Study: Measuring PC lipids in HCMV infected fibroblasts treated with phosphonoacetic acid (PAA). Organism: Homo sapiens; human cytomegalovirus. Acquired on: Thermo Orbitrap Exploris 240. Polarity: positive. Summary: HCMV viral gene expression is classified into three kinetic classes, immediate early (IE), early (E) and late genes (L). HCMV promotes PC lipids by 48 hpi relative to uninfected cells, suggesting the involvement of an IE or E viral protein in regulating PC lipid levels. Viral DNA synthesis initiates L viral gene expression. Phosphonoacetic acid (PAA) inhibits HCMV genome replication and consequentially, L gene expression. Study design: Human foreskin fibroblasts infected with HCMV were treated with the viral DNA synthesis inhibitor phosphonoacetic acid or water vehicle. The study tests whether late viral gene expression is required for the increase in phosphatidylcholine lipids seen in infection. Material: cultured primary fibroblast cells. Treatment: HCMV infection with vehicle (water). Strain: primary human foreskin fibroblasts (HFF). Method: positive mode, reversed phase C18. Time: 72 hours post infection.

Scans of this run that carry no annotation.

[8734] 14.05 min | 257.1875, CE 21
VERY STRONG at m/z 257.1875.
WEAK at m/z 195.0125,195.0678,145.9285.

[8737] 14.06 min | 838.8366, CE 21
VERY STRONG at m/z 102.1277.
MEDIUM at m/z 158.9639,337.6650,364.7611,267.7047,258.1973.

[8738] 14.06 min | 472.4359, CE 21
VERY STRONG at m/z 102.1277.
STRONG at m/z 206.2363,372.7585,312.0005.
MEDIUM at m/z 372.9861,51.0349,228.0779.

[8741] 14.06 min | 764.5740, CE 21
VERY STRONG at m/z 102.1277.
STRONG at m/z 764.5742.

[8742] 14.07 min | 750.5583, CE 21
VERY STRONG at m/z 88.1120.
STRONG at m/z 750.5580.

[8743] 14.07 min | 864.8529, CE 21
VERY STRONG at m/z 102.1277.
WEAK at m/z 864.8564,184.1702,202.0900,752.1254.

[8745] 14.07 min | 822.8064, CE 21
VERY STRONG at m/z 822.8057.
MEDIUM at m/z 740.3084,224.8313,603.1183.

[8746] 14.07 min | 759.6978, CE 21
VERY STRONG at m/z 759.6986.
WEAK at m/z 299.0611,391.3546,184.0735,300.0627,281.0511,282.0518,359.0288,504.1075,355.0685,415.0361,429.0881,430.0895,149.0450,416.0360,341.0182,360.0274,430.2337,635.4655,221.0838,166.1933,143.0183,417.0368,680.0276,215.9373,136.9350.

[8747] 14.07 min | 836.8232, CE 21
VERY STRONG at m/z 836.8204,594.1296,291.8743.
STRONG at m/z 357.0678,227.8625,392.1346,233.0095.

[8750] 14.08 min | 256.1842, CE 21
VERY STRONG at m/z 256.1841.
WEAK at m/z 194.0092,125.1074.

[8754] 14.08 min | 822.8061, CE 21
VERY STRONG at m/z 88.1121.
MEDIUM at m/z 551.5009,203.1295,194.7742,644.9398,680.0923,441.1062,538.5853.

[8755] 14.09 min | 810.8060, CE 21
VERY STRONG at m/z 122.8838,364.3181,699.7322,254.2617,100.9606,92.0112,394.1980,173.1361.

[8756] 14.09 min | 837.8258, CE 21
VERY STRONG at m/z 837.8228,102.1277.
STRONG at m/z 398.0016,199.8259,370.1613.

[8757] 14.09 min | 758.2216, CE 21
VERY STRONG at m/z 758.2221.
MEDIUM at m/z 299.0613,359.0285,281.0514,503.1071,429.0878,355.0698,415.0376.
WEAK at m/z 341.0182,221.0845,184.0733,202.0898,239.0955,149.0448,225.0428,344.9760,737.5266,562.2593,408.7847.

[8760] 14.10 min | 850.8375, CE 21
VERY STRONG at m/z 203.0852.
STRONG at m/z 850.8430,577.5193.
MEDIUM at m/z 170.1539,410.7218,298.1336,204.9757,232.9700,240.1835,147.9577,719.5265,286.3339.

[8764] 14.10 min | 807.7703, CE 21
VERY STRONG at m/z 202.0898.
STRONG at m/z 437.0291,477.4781,158.9707,597.6149,704.9336,195.8338,580.0649.

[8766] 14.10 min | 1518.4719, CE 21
VERY STRONG at m/z 369.3510.
STRONG at m/z 370.3545.
MEDIUM at m/z 781.7667.
WEAK at m/z 198.1918,161.1328,278.6611,480.4334,184.9366,439.4562.

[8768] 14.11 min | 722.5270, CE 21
VERY STRONG at m/z 722.5269.
STRONG at m/z 663.4539.
MEDIUM at m/z 607.3895,551.3280,495.2656.
WEAK at m/z 145.0067,501.7003,77.8976,96.0325,142.8343,677.4573,496.3518,184.8102,147.1506,248.8824.

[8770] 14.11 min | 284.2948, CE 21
VERY STRONG at m/z 284.2947.
WEAK at m/z 284.0562.

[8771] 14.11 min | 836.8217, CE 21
VERY STRONG at m/z 102.1278.
STRONG at m/z 158.9642,430.9142,369.3525.
MEDIUM at m/z 644.8560,786.1928,224.1483,196.0288,415.3084.

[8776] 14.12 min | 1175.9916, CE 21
VERY STRONG at m/z 413.2660.
WEAK at m/z 414.2692,733.0982,301.1411,1175.9980.

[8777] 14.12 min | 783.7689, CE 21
VERY STRONG at m/z 371.3582.
STRONG at m/z 370.3535,633.8843.
MEDIUM at m/z 142.9607,261.1301,557.6157,98.9314,369.3511.

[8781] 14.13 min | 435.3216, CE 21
VERY STRONG at m/z 435.3258.
STRONG at m/z 240.8653,102.8703,67.8890,338.7501,142.1721,283.8608.

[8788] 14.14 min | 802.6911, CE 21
VERY STRONG at m/z 413.2662.
STRONG at m/z 802.6918.
WEAK at m/z 102.1279,197.8668,301.1419,105.0951,527.9301,140.1434,214.0173,88.8951,105.8594,496.3863.

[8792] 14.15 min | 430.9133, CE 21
VERY STRONG at m/z 158.9640.
MEDIUM at m/z 430.9152,64.9774.
WEAK at m/z 60.0808,82.0025,400.0183,60.0005.

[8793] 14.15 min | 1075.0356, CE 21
VERY STRONG at m/z 1075.0344.
MEDIUM at m/z 685.4359.
WEAK at m/z 633.9241,317.2192,203.8056,156.0875,443.2539,138.8389,259.7534.

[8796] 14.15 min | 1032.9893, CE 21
VERY STRONG at m/z 1032.9891.
WEAK at m/z 182.9274,333.0531,793.7192,237.0738,227.0223,122.0915.

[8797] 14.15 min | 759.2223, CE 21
VERY STRONG at m/z 759.2220.
MEDIUM at m/z 299.0620,281.0513,300.0628,430.0902.
WEAK at m/z 184.0741,416.0377,282.0530,504.1063,355.0706,360.0307,429.0883,225.0437,149.0450,415.0367,356.0716,239.0954,359.0301,333.8297,492.3988,101.9614,457.3892.

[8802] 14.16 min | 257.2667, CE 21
VERY STRONG at m/z 257.2669.
WEAK at m/z 195.0124,196.0053,53.9046,69.9338,157.1232.

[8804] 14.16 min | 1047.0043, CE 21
VERY STRONG at m/z 1047.0076.
WEAK at m/z 1029.5094,364.1440,142.0850,470.0119,545.3566.
